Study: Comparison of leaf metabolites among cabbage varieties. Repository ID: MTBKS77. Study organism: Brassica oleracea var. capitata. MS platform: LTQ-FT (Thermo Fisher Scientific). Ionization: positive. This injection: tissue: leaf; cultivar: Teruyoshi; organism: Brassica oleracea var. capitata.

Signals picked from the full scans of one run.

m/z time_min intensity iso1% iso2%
1102.735 31.86 6.7e3 - -
811.439 31.90 7.3e3 - -
540.622 31.90 7.2e3 - -
609.316 31.93 7.3e3 - -
308.000 31.96 2.0e4 - -
1146.749 31.96 1.5e4 66 -
223.498 31.96 1.1e4 - -
726.377 31.96 8.8e3 - -
249.206 32.00 1.6e4 - -
607.264 32.03 2.8e4 - -
381.035 32.07 3.2e4 - -
435.155 32.10 1.8e4 - -
224.185 32.10 1.8e4 - -
612.289 32.10 1.2e4 - -
382.029 32.13 2.7e4 - -
452.181 32.13 1.5e4 - -
1123.718 32.13 8.6e3 - -
541.280 32.17 2.0e4 - -
315.093 32.17 1.4e4 - -
1495.819 32.20 1.9e4 - -
142.097 32.20 1.2e4 - -
379.034 32.23 1.7e4 - -
1133.740 32.23 1.3e4 - -
470.356 32.27 3.5e4 - -
1124.614 32.33 8.7e3 - -
377.046 32.37 7.6e3 - -
811.878 32.40 1.0e4 - -
608.267 32.40 9.7e3 - -
545.943 32.40 9.5e3 - -
391.284 32.40 8.3e3 - -
551.351 32.44 2.6e4 - -
693.448 32.44 1.0e4 - -
224.185 32.47 1.4e4 - -
1104.705 32.47 1.1e4 - -
266.228 32.47 8.4e3 - -
469.347 32.50 1.4e4 - -
559.341 32.50 8.2e3 - -
540.604 32.54 1.6e4 - -
1124.597 32.54 6.8e3 - -
541.616 32.57 1.0e4 - -
104.160 32.57 1.0e4 - -
818.394 32.57 8.5e3 - -
235.186 32.57 8.2e3 - -
380.037 32.60 1.8e4 - -
469.339 32.60 1.1e4 - -
1120.662 32.60 1.0e4 - -
1118.763 32.60 8.8e3 - -
811.439 32.64 7.8e3 - -
199.029 32.64 7.7e3 - -
493.117 32.67 1.4e4 - -
241.074 32.70 1.2e4 - -
381.035 32.74 3.1e4 - -
308.000 32.74 1.7e4 - -
611.263 32.74 9.7e3 - -
376.020 32.74 8.0e3 - -
1123.753 32.74 6.9e3 - -
309.997 32.77 2.2e4 - -
236.180 32.77 1.4e4 - -
552.355 32.77 6.4e3 - -
1133.740 32.80 1.1e4 - -
1495.805 32.84 1.5e4 - -
224.185 32.87 1.6e4 - -
315.093 32.87 1.6e4 - -
198.185 32.87 7.9e3 - -
381.035 32.91 2.9e4 - -
1118.793 32.91 6.8e3 - -
811.400 32.94 2.9e4 - -
551.853 32.94 2.1e4 - -
811.901 32.94 1.2e4 - -
1141.657 32.97 9.4e3 - -
249.206 33.01 1.8e4 - -
377.046 33.01 1.1e4 - -
540.928 33.04 7.2e3 - -
818.395 33.07 7.4e3 - -
381.035 33.11 2.8e4 - -
609.234 33.11 1.0e4 - -
551.351 33.17 2.9e4 - -
380.037 33.17 1.9e4 - -
812.418 33.17 1.3e4 - -
241.074 33.17 8.0e3 - -
1101.765 33.17 7.3e3 - -
378.017 33.17 6.4e3 - -
610.274 33.21 1.9e4 - -
1104.704 33.24 9.4e3 - -
727.329 33.24 7.6e3 - -
223.495 33.28 8.7e3 - -
379.046 33.28 7.7e3 - -
540.938 33.34 7.4e3 - -
726.344 33.34 6.7e3 - -
810.938 33.38 1.5e4 - -
224.185 33.38 1.1e4 - -
470.345 33.38 6.1e3 - -
541.280 33.41 2.8e4 - -
308.000 33.44 1.7e4 - -
249.206 33.44 1.5e4 - -
143.118 33.44 8.5e3 - -
266.232 33.47 3.7e4 - -
1141.657 33.47 9.5e3 - -
834.909 33.51 9.9e3 - -
199.029 33.54 9.3e3 - -
726.377 33.54 8.9e3 - -
235.185 33.54 6.0e3 - -
223.500 33.57 1.1e4 - -
540.604 33.57 9.2e3 - -
224.185 33.61 1.4e4 - -
235.173 33.61 1.0e4 - -
811.879 33.61 8.2e3 - -
470.357 33.64 3.5e4 - -
382.037 33.64 7.0e3 - -
309.997 33.67 1.4e4 - -
611.277 33.67 9.7e3 - -
223.495 33.67 8.8e3 - -
142.097 33.67 8.4e3 - -
1126.686 33.71 1.6e4 - -
382.029 33.78 2.5e4 - -
309.997 33.78 1.7e4 - -
540.621 33.78 7.9e3 - -
552.354 33.78 6.5e3 - -
811.919 33.81 3.7e4 - -
249.206 33.84 1.5e4 - -
1120.654 33.84 9.6e3 - -
1101.770 33.84 6.2e3 - -
381.035 33.87 3.5e4 - -
551.351 33.87 3.3e4 - -
495.114 33.91 2.1e4 - -
315.093 33.94 2.4e4 - -
1118.764 33.98 1.2e4 - -
239.211 33.98 9.7e3 - -
308.000 34.01 2.0e4 - -
1119.648 34.01 1.5e4 - -
819.415 34.01 9.3e3 - -
249.206 34.04 1.7e4 - -
142.097 34.04 9.9e3 - -
381.026 34.04 5.7e3 - -
610.273 34.08 2.1e4 - -
726.376 34.18 8.4e3 - -
1118.646 34.22 2.1e4 - -
380.037 34.22 1.9e4 - -
1104.706 34.32 1.0e4 - -
469.347 34.32 9.0e3 - -
811.877 34.32 8.5e3 - -
1495.806 34.35 1.9e4 - -
224.185 34.35 1.8e4 - -
810.954 34.35 1.1e4 - -
540.956 34.35 5.4e3 - -
309.997 34.38 1.5e4 - -
541.280 34.41 3.0e4 - -
843.453 34.41 1.2e4 - -
143.118 34.41 7.3e3 - -
541.614 34.45 1.2e4 - -
728.366 34.45 1.2e4 - -
540.927 34.45 1.0e4 - -
1147.756 34.45 1.0e4 - -
611.263 34.45 9.5e3 - -
378.017 34.45 6.5e3 - -
540.621 34.48 8.3e3 - -
1119.765 34.48 7.9e3 - -
1124.642 34.51 6.8e3 - -
380.036 34.55 1.7e4 - -
540.604 34.55 1.3e4 - -
241.074 34.55 1.3e4 - -
810.453 34.55 1.1e4 - -
1123.750 34.55 5.4e3 - -
382.029 34.58 2.3e4 - -
266.227 34.65 8.0e3 - -
249.206 34.68 1.5e4 - -
1141.657 34.68 1.3e4 - -
381.035 34.71 3.8e4 - -
541.281 34.75 3.0e4 - -
308.000 34.75 2.0e4 - -
315.093 34.75 1.8e4 - -
1102.622 34.78 1.2e4 - -
377.046 34.82 9.8e3 - -
640.286 34.82 6.8e3 - -
641.270 34.85 1.7e4 - -
308.000 34.88 2.1e4 - -
223.500 34.88 9.5e3 - -
382.029 34.92 2.8e4 - -
228.196 34.92 2.6e4 - -
315.092 34.92 1.5e4 - -
198.185 34.92 1.2e4 - -
142.097 34.92 9.1e3 - -
143.118 34.92 7.5e3 - -
1125.604 34.92 6.4e3 - -
376.021 34.95 5.8e3 - -
249.206 35.05 2.0e4 - -
610.210 35.05 1.2e4 - -
579.270 35.05 9.9e3 - -
540.622 35.05 6.8e3 - -
812.417 35.08 9.2e3 - -
224.185 35.12 1.0e4 - -
727.329 35.15 7.0e3 - -
309.997 35.19 1.5e4 - -
608.267 35.19 1.1e4 - -
352.259 35.19 7.9e3 - -
1124.722 35.19 6.9e3 - -
540.928 35.22 7.3e3 - -
266.232 35.25 4.0e4 - -
315.093 35.29 2.2e4 - -
609.315 35.29 8.2e3 - -
640.287 35.32 7.6e3 - -
249.206 35.35 1.8e4 - -
561.819 35.35 8.8e3 - -
235.185 35.35 6.3e3 - -
308.000 35.39 1.8e4 - -
540.604 35.39 1.2e4 - -
1101.765 35.39 7.8e3 - -
610.240 35.42 6.3e3 - -
381.035 35.45 3.5e4 - -
726.345 35.52 1.1e4 - -
834.409 35.52 8.9e3 - -
551.351 35.56 3.3e4 - -
309.997 35.59 1.9e4 - -
198.185 35.59 1.2e4 - -
1146.753 35.59 9.2e3 - -
540.622 35.59 7.7e3 - -
315.093 35.62 2.1e4 - -
812.420 35.62 1.2e4 - -
377.047 35.62 6.5e3 - -
695.464 35.66 1.1e4 - -
379.043 35.66 8.7e3 - -
1124.722 35.66 7.7e3 - -
609.314 35.66 6.1e3 - -
726.376 35.69 1.3e4 - -
540.593 35.72 1.3e4 - -
811.878 35.72 7.8e3 - -
382.029 35.76 2.5e4 - -
381.026 35.76 8.0e3 - -
223.500 35.76 7.4e3 - -
308.000 35.79 2.0e4 - -
811.900 35.79 1.0e4 - -
469.347 35.79 8.3e3 - -
727.329 35.79 8.3e3 - -
611.263 35.82 1.1e4 - -
811.440 35.82 6.9e3 - -
541.281 35.86 4.1e4 - -
541.615 35.89 1.3e4 - -
493.117 35.96 1.5e4 - -
640.285 35.96 9.0e3 - -
609.235 35.99 9.2e3 - -
664.491 36.02 1.2e4 - -
239.212 36.02 8.7e3 - -
223.503 36.05 1.1e4 - -
1146.750 36.05 1.0e4 - -
376.021 36.05 8.7e3 - -
382.029 36.09 2.8e4 - -
224.185 36.09 1.4e4 - -
235.186 36.09 5.5e3 - -
811.903 36.12 1.3e4 - -
545.943 36.12 1.2e4 - -
1123.749 36.12 1.1e4 - -
382.037 36.12 5.7e3 - -
1132.738 36.16 1.8e4 - -
1101.734 36.16 1.1e4 - -
818.913 36.22 1.9e4 - -
540.927 36.22 9.5e3 - -
378.017 36.22 7.0e3 - -
541.281 36.26 3.2e4 - -
327.271 36.26 7.1e3 - -
1133.742 36.29 1.5e4 - -
463.130 36.29 1.2e4 - -
1125.603 36.29 6.0e3 - -
308.000 36.32 1.9e4 - -
377.046 36.32 1.3e4 - -
249.206 36.36 3.4e4 - -
559.341 36.36 9.0e3 - -
1495.807 36.39 1.4e4 - -
811.439 36.39 7.1e3 - -
381.035 36.42 3.1e4 - -
315.093 36.42 1.7e4 - -
380.038 36.45 2.1e4 - -
1101.767 36.45 1.1e4 - -
432.237 36.48 2.7e4 - -
811.311 36.48 1.5e4 - -
1004.000 36.48 1.5e4 - -
762.173 36.48 1.2e4 - -
376.020 36.48 8.5e3 - -
404.196 36.51 3.4e4 - -
418.222 36.51 3.2e4 - -
387.170 36.51 3.1e4 - -
389.111 36.51 1.5e4 - -
266.231 36.54 3.1e4 - -
266.228 36.54 2.2e4 - -
1101.618 36.54 1.7e4 - -
764.170 36.54 1.1e4 - -
810.954 36.54 9.6e3 - -
267.236 36.56 2.2e4 - -
308.000 36.56 1.8e4 - -
762.196 36.56 1.1e4 - -
379.034 36.59 2.1e4 - -
551.853 36.62 2.4e4 - -
1124.599 36.62 2.2e4 - -
818.412 36.64 2.3e4 - -
253.075 36.64 2.0e4 - -
726.324 36.64 1.9e4 - -
541.280 36.67 4.1e4 - -
254.093 36.67 2.7e4 - -
253.073 36.67 1.8e4 - -
380.041 36.67 1.5e4 - -
377.038 36.70 2.6e4 - -
726.377 36.70 1.9e4 - -
625.274 36.72 2.6e4 - -
493.117 36.72 2.1e4 - -
235.171 36.72 1.3e4 - -
862.362 36.75 3.7e4 - -
540.594 36.78 1.9e4 - -
381.035 36.81 3.6e4 - -
379.045 36.92 8.2e3 - -
381.035 36.94 3.2e4 - -
518.306 36.97 2.1e4 - -
610.273 36.97 1.8e4 - -
609.235 37.00 5.4e3 - -
309.997 37.03 1.8e4 - -
382.039 37.12 7.8e3 - -
224.185 37.18 1.3e4 - -
266.235 37.18 6.3e3 - -
476.262 37.21 1.5e4 - -
476.271 37.24 1.7e4 - -
727.348 37.24 8.0e3 - -
236.177 37.24 5.1e3 - -
540.622 37.27 1.0e4 72 -
223.504 37.27 1.0e4 - -
198.185 37.27 8.5e3 - -
382.029 37.30 2.0e4 - -
1119.649 37.30 1.4e4 45 -
224.185 37.30 9.9e3 - -
1124.722 37.30 9.1e3 - -
727.328 37.33 7.7e3 - -
377.032 37.36 1.8e4 - -
540.938 37.36 1.1e4 - -
561.818 37.36 5.9e3 - -
1104.704 37.42 1.1e4 - -
345.282 37.42 8.5e3 - -
726.388 37.42 5.5e3 - -
1119.767 37.45 8.4e3 - -
811.876 37.45 6.9e3 - -
540.604 37.49 1.7e4 - -
811.901 37.49 1.1e4 - -
376.020 37.49 7.6e3 - -
469.347 37.52 1.2e4 - -
843.454 37.52 1.1e4 - -
381.035 37.55 3.3e4 - -
811.440 37.55 7.1e3 - -
1118.764 37.58 1.1e4 - -
626.277 37.58 8.1e3 - -
551.330 37.58 7.2e3 - -
249.206 37.61 2.5e4 - -
551.853 37.61 2.5e4 - -
611.264 37.61 7.9e3 - -
381.035 37.64 3.3e4 - -
552.354 37.73 1.0e4 - -
610.211 37.73 9.3e3 - -
1124.722 37.73 8.7e3 - -
378.018 37.73 8.7e3 - -
540.956 37.73 8.0e3 - -
610.273 37.79 2.1e4 - -
810.955 37.82 1.0e4 - -
1123.751 37.82 7.2e3 - -
308.000 37.85 2.1e4 - -
540.622 37.85 1.1e4 - -
463.130 37.85 1.1e4 - -
381.035 37.89 3.2e4 - -
612.207 37.92 1.5e4 - -
223.504 37.95 1.0e4 - -
640.286 37.95 9.3e3 - -
1495.802 37.99 2.0e4 - -
1101.735 37.99 1.3e4 - -
480.157 37.99 1.1e4 - -
267.236 37.99 9.3e3 - -
726.389 37.99 6.9e3 - -
382.029 38.05 2.6e4 - -
391.284 38.05 8.7e3 - -
249.206 38.09 1.6e4 - -
1139.569 38.09 6.4e3 - -
315.092 38.12 1.2e4 - -
327.271 38.12 7.8e3 - -
843.449 38.12 7.0e3 - -
345.282 38.15 1.1e4 - -
224.185 38.19 1.1e4 - -
266.227 38.19 9.2e3 - -
382.040 38.19 5.6e3 - -
541.281 38.22 3.9e4 - -
1118.645 38.22 1.9e4 - -
608.267 38.22 1.2e4 - -
463.130 38.22 1.1e4 - -
696.467 38.22 1.1e4 - -
863.492 38.22 8.6e3 - -
1118.764 38.25 1.1e4 - -
812.420 38.29 1.2e4 - -
266.232 38.32 3.9e4 - -
249.206 38.32 1.9e4 - -
315.093 38.32 1.5e4 - -
469.339 38.32 9.9e3 - -
1102.738 38.32 6.9e3 - -
605.380 38.32 5.7e3 - -
382.029 38.35 2.5e4 - -
625.247 38.35 4.7e3 - -
811.900 38.39 1.2e4 - -
612.289 38.39 1.1e4 - -
198.185 38.39 1.1e4 - -
